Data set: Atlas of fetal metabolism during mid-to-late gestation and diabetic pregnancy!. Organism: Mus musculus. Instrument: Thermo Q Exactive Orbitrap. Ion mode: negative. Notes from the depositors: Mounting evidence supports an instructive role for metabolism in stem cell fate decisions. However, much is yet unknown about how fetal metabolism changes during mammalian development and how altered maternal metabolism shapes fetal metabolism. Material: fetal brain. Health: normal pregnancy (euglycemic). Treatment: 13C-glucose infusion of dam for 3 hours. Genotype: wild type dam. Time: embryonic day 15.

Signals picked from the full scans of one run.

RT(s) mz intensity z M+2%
208 218.1024 9.3e6 1 1
208 240.0844 2.9e5 1 -
211 392.0675 2.5e5 1 -
221 130.0495 7.3e5 1 -
221 134.0458 2.7e5 1 -
224 189.0028 8.4e5 1 -
224 117.0178 5.5e5 1 -
224 379.0143 2.7e5 1 -
224 161.0078 2.3e5 - -
227 356.0283 6.7e5 1 8
227 385.1276 3.9e5 1 10
230 166.0166 7.2e6 1 7
230 190.0708 1.0e6 1 7
230 193.0809 2.6e5 - -
234 89.0229 1.2e6 - -
234 112.0501 2.5e5 - -
237 92.0328 1.3e6 - -
240 90.0263 2.0e6 - -
240 181.0493 1.7e6 1 1
243 164.0703 5.5e6 1 1
243 410.0862 1.1e6 1 11
243 160.0601 9.5e5 - -
243 196.0272 3.8e5 1 5
243 89.0003 3.7e5 - -
246 111.0185 3.0e6 1 -
246 89.0265 4.6e5 - -
246 92.0092 3.8e5 - -
246 408.1399 3.1e5 1 -
250 92.0328 3.8e7 1 1
250 89.0130 1.3e6 1 -
250 89.0455 7.0e5 - -
253 89.0008 1.3e6 1 9
253 89.0121 5.2e5 - -
253 92.0429 4.6e5 - -
253 245.0770 3.0e5 1 -
256 89.0229 1.4e8 1 9
256 92.0329 4.8e7 1 1
256 90.0263 1.8e7 1 2
256 187.0406 3.5e6 1 17
256 190.0507 2.3e6 1 8
256 186.0442 8.6e5 - -
256 243.0613 5.7e5 1 4
256 135.0647 5.7e5 1 -
256 189.0542 5.7e5 1 53
256 193.0609 3.5e5 - -
259 103.0386 1.6e6 - -
259 89.0452 1.5e6 1 15
259 88.9998 9.3e5 1 13
259 89.0148 8.1e5 1 18
259 92.0561 5.2e5 - -
259 89.0300 3.3e5 1 26
259 89.0293 2.6e5 1 -
262 90.0263 1.7e7 1 3
262 89.0327 1.2e6 1 62
262 92.0433 3.9e5 - -
262 288.9851 3.6e5 1 10
265 89.0229 1.1e8 1 -
265 92.0330 3.3e7 - -
265 135.0297 1.2e6 1 -
269 89.0140 1.2e6 - -
269 221.0111 3.7e5 1 15
269 116.0338 2.6e5 - -
269 224.0213 2.4e5 - -
269 90.0170 2.2e5 - -
272 130.0858 1.2e7 - -
272 193.0705 1.6e6 1 -
272 396.0704 6.4e5 1 -
272 89.0013 4.3e5 - -
272 92.0568 3.6e5 - -
276 152.0009 1.0e7 1 4
279 89.0337 5.2e5 - -
279 103.0134 4.2e5 1 -
279 119.0335 4.2e5 - -
279 220.0919 3.5e5 1 -
282 89.0229 4.0e7 - -
282 128.0339 2.2e6 1 7
282 217.0818 1.1e6 1 19
282 131.0892 7.6e5 1 -
285 166.0529 2.8e6 - -
285 306.0570 3.9e5 1 -
291 89.0229 1.5e7 - -
291 155.0084 6.9e5 - -
291 178.0708 5.1e5 1 -
291 116.0702 4.0e5 - -
291 156.0117 2.2e5 - -
295 187.0711 7.4e5 1 8
298 144.0288 8.8e5 1 6
298 126.0182 3.9e5 1 -
298 267.0728 2.5e5 1 -
301 146.0445 6.7e6 1 69
304 225.0635 2.6e5 1 -
307 203.0815 3.8e6 1 -
307 189.0392 9.5e5 1 -
314 124.9900 3.4e6 1 4
316 373.0018 6.5e5 1 6
320 389.0481 2.2e6 1 -
320 303.0105 2.7e5 - -
323 199.0364 2.7e7 1 1
323 399.0814 3.4e6 1 3
323 391.0637 2.5e6 1 4
323 421.0634 4.4e5 1 -
323 221.0185 3.8e5 1 -
323 410.1243 3.2e5 - -
326 242.0774 1.2e6 1 -
326 163.0598 9.7e5 1 -
329 116.0703 5.5e6 - -
332 383.0456 1.0e6 1 3
332 443.1058 4.1e5 1 5
332 85.0280 2.8e5 - -
335 191.0185 1.4e7 1 1
335 129.0179 6.2e6 1 1
335 173.0554 2.9e5 - -
338 243.0614 1.3e6 1 1
338 128.0702 4.3e5 1 -
338 372.9696 3.2e5 1 -
338 117.0735 3.1e5 1 -
341 166.0530 2.5e6 - -
344 151.0247 3.7e5 1 10
348 94.9791 2.1e6 - -
351 179.0549 4.6e5 - -
351 168.0765 3.1e5 1 7
354 294.9926 7.0e5 - -
354 172.9566 4.2e5 - -
357 114.0546 9.8e6 1 4
357 254.0146 4.0e5 1 -
360 383.1215 8.0e5 1 -
360 391.1535 4.9e5 1 -
360 202.0474 4.9e5 1 -
360 354.0309 4.6e5 1 -
360 300.0386 3.6e5 1 -
360 131.0448 2.5e5 - -
363 180.0654 6.9e6 1 -
363 151.0598 4.3e5 1 -
363 270.0647 3.3e5 1 4
363 372.0926 2.8e5 1 -
366 348.0861 4.3e5 1 18
369 341.1707 4.6e5 1 -
369 139.0419 4.3e5 - -
369 138.0385 3.2e5 - -
372 135.0284 9.1e6 1 2
372 327.0559 7.2e5 1 4
376 222.0973 1.8e6 1 1
376 101.0230 1.2e6 1 -
379 287.0514 3.1e6 1 2
379 173.0919 1.6e6 1 -
379 111.0185 4.1e5 1 -
382 163.0235 7.3e5 1 -
388 245.0424 2.2e6 - -
388 167.0197 1.8e6 1 -
388 211.0002 4.8e5 1 3
388 102.0546 4.0e5 1 -
395 96.9683 1.4e6 - -
401 270.9453 1.5e6 1 99
401 165.0391 9.5e5 1 -
401 320.0912 3.3e5 - -
401 80.9154 2.8e5 - -
401 78.9174 2.4e5 - -
404 96.9683 4.2e6 1 38
404 347.1020 5.1e5 1 4
404 254.8813 2.5e5 - -
404 260.9972 2.3e5 1 106
404 252.8833 2.3e5 - -
408 217.0474 1.8e6 1 33
408 181.0706 6.3e5 1 7
408 197.8068 4.5e5 - -
408 246.0563 4.5e5 1 67
408 223.0676 3.8e5 - -
408 195.8097 3.4e5 - -
411 208.9335 1.4e6 - -
411 226.0114 9.4e5 1 34
411 189.0029 7.0e5 1 -
411 210.9305 5.6e5 - -
411 181.0276 3.9e5 - -
411 242.0331 3.2e5 - -
411 348.0862 2.6e5 1 -
411 161.0078 2.6e5 - -
414 226.9955 1.1e7 1 34
414 157.0354 2.4e6 1 -
414 308.0979 8.5e5 1 -
414 176.0083 5.0e5 - -
414 193.0122 4.4e5 - -
414 189.0869 4.3e5 1 -
414 206.0294 4.3e5 1 -
414 292.0155 3.2e5 - -
417 118.0495 1.9e7 1 1
417 275.0533 2.5e6 1 33
417 288.1194 3.7e5 1 -
417 99.0073 3.6e5 - -
417 299.0238 3.1e5 - -
417 259.0904 3.0e5 - -
417 146.0444 2.4e5 - -
420 195.0498 2.3e7 1 1
420 173.0078 1.0e6 1 -
420 387.0770 9.8e5 1 -
420 215.0316 6.5e5 1 37
420 358.1345 5.5e5 1 -
420 239.0763 4.1e5 1 -
420 221.0518 3.2e5 - -
420 435.1341 3.2e5 - -
420 322.0941 2.8e5 - -
420 375.1525 2.4e5 - -
420 115.0022 2.2e5 - -
423 310.0772 1.5e6 1 -
423 88.0389 1.2e6 - -
423 145.0128 4.8e5 1 -
423 111.0073 3.6e5 - -
423 298.1135 3.3e5 1 25
426 318.0949 5.7e6 1 2
426 197.0208 4.2e5 - -
426 292.0662 4.0e5 1 43
426 254.0145 3.4e5 - -
429 171.0051 3.2e6 1 -
429 364.0910 9.1e5 1 5
429 208.9847 8.7e5 1 35
429 256.0947 5.1e5 - -
429 142.9971 4.2e5 - -
432 124.0058 1.4e8 1 1
432 130.0496 2.6e6 1 -
432 381.1091 1.4e6 1 -
432 387.1638 6.0e5 1 -
432 304.0699 3.1e5 1 -
435 124.0421 2.1e6 - -
435 79.9554 1.5e6 - -
435 88.0605 2.3e5 - -
438 88.0389 2.0e7 1 1
438 130.0607 2.0e7 1 -
438 316.0333 3.8e6 1 4
438 123.9686 2.1e6 - -
438 124.0012 2.1e6 - -
438 124.0198 1.9e6 1 4
438 91.0490 1.1e6 - -
438 298.0229 1.0e6 - -
438 511.1591 8.9e5 1 7
438 255.0760 7.0e5 - -
438 386.1452 5.6e5 1 -
438 261.1309 4.7e5 1 -
438 271.0033 4.5e5 - -
438 636.1735 4.1e5 - -
438 163.9984 2.6e5 - -
438 335.0941 2.4e5 - -
441 124.0059 2.5e8 1 5
441 249.0212 2.8e7 1 9
441 125.0092 5.3e6 - -
441 125.0053 1.8e6 - -
441 505.1046 1.6e6 1 14
441 499.0498 1.4e6 1 15
441 125.0029 7.5e5 - -
441 630.1189 6.5e5 1 20
441 624.0640 3.5e5 1 28
441 374.0355 3.3e5 - -
441 380.0903 3.0e5 - -
441 270.0758 2.9e5 1 -
441 315.0493 2.9e5 - -
441 755.1340 2.6e5 1 25
444 300.0386 8.9e6 1 4
444 123.9698 2.2e6 - -
444 124.0433 2.1e6 - -
444 123.9882 6.3e5 1 18
444 175.0862 5.6e5 - -
444 124.0186 5.3e5 1 14
444 124.0152 4.7e5 1 16
444 123.9964 4.1e5 - -
444 124.0133 3.3e5 - -
447 346.0547 7.2e6 1 3
447 124.0214 1.6e6 1 5
447 123.9920 1.5e6 1 8
447 471.0688 1.3e6 1 -
447 174.9612 9.1e5 - -
447 175.0495 8.0e5 - -
447 148.0704 6.1e5 - -
447 124.0253 4.5e5 - -
447 787.1145 4.1e5 1 19
447 174.9932 2.6e5 - -
447 349.0403 2.6e5 - -
447 299.0313 2.2e5 - -
450 175.0234 9.4e7 1 1
450 145.0604 2.1e7 1 11
450 359.0416 4.3e6 1 3
450 662.1000 2.4e6 1 12
450 358.0453 1.0e6 - -
450 154.0607 1.0e6 - -
450 115.0022 9.9e5 - -
450 190.0345 7.2e5 1 -
450 108.0109 6.1e5 - -
450 127.0498 6.0e5 1 13
450 540.0521 3.5e5 1 -
453 351.0558 9.2e6 1 3
453 131.0447 3.3e6 1 -
453 112.0501 1.1e6 1 -
453 175.0842 8.9e5 1 -
453 165.0180 6.5e5 1 -
453 365.0350 4.5e5 1 -
453 113.0341 3.1e5 - -
453 175.0549 2.7e5 - -
453 102.0182 2.4e5 - -
453 382.5492 2.2e5 - -
456 174.0157 5.4e6 1 2
456 367.0505 2.7e6 1 4
456 371.0819 1.6e6 1 -
456 175.0010 3.6e5 1 -
459 102.0545 6.7e5 - -
459 379.0676 5.5e5 1 -
459 175.0465 4.8e5 1 -
459 174.9635 4.5e5 - -
459 350.0481 4.5e5 - -
462 431.0897 3.0e6 1 8
462 385.0613 1.3e6 1 -
462 218.0659 3.5e5 - -
465 364.0875 4.1e5 1 15
465 104.0612 3.6e5 - -
465 482.1071 2.9e5 1 -
465 337.0767 2.3e5 - -
468 306.0756 3.5e7 1 4
468 188.0552 2.5e6 1 13
468 152.5332 1.7e6 2 -
468 150.0578 6.2e5 1 -
468 322.0769 4.5e5 - -
468 263.0084 4.0e5 - -
468 231.0612 3.2e5 - -
468 613.1584 2.5e5 - -
471 102.0546 3.0e6 - -
471 161.0441 1.9e6 1 -
471 163.0509 7.3e5 1 19
471 338.0719 6.8e5 1 -
471 489.1410 6.6e5 1 -
471 286.0594 2.7e5 1 -
471 340.0781 2.4e5 1 -
474 146.0444 4.7e7 - -
474 214.0475 6.4e6 1 1
474 104.0338 9.3e5 1 -
474 103.0579 6.7e5 - -
474 261.0721 4.3e5 1 18
477 307.0725 5.5e5 - -
477 146.0256 3.8e5 - -
477 146.0384 3.4e5 - -
477 134.0351 2.7e5 - -
477 397.1135 2.7e5 - -
477 146.0505 2.5e5 - -
480 244.0583 2.5e7 1 1
480 148.0512 1.7e7 - -
480 96.9681 1.6e7 - -
480 147.0478 1.6e7 - -
480 182.0574 5.7e6 1 1
480 149.0545 4.7e6 - -
480 128.0338 2.1e6 - -
480 130.0495 1.6e6 - -
480 94.9791 1.6e6 - -
480 150.0578 1.6e6 1 -
480 329.1109 1.4e6 1 -
480 78.9576 1.1e6 - -
480 122.9838 1.1e6 - -
480 152.0103 7.2e5 - -
480 130.0405 6.0e5 - -
480 129.0372 5.8e5 - -
480 427.1237 5.7e5 1 -
480 331.1176 5.1e5 - -
480 280.0348 4.6e5 - -
480 225.0635 4.6e5 - -
480 110.9838 4.3e5 - -
480 74.0233 4.2e5 - -
480 146.0913 4.1e5 - -
480 200.0681 3.5e5 - -
480 168.0417 3.4e5 - -
480 146.0397 3.3e5 - -
480 365.1234 2.5e5 - -
480 145.9961 2.3e5 - -
483 173.9766 3.6e5 - -
483 135.0387 3.1e5 1 -
483 146.0647 2.8e5 - -
483 174.0072 2.5e5 - -
486 174.0394 1.0e8 1 2
486 182.9629 1.2e7 - -
486 134.0457 8.6e5 1 4
486 175.0365 3.5e5 - -
486 156.0288 3.4e5 1 -
486 178.0530 2.3e5 - -
489 160.0601 1.8e6 1 -
489 174.1003 7.6e5 1 -
489 114.0182 6.6e5 1 -
489 350.0717 6.5e5 1 4
489 174.0625 6.2e5 1 -
489 174.0329 6.1e5 - -
489 173.9799 5.0e5 1 -
489 177.0496 5.0e5 - -
489 131.0811 3.2e5 - -
489 334.1245 2.3e5 1 -
489 174.0546 2.3e5 - -
493 132.0287 1.0e7 - -
493 133.0321 2.2e6 - -
493 134.0355 1.5e6 - -
493 174.0654 7.5e5 1 -
493 135.0388 4.3e5 1 -
493 174.0119 3.9e5 - -
493 349.0876 2.9e5 1 19
493 174.0696 2.3e5 - -
496 300.0480 5.5e5 1 4
499 366.0665 5.4e5 1 7
499 367.0508 2.8e5 - -
502 171.0051 7.3e6 1 8
502 487.0983 2.3e6 1 3
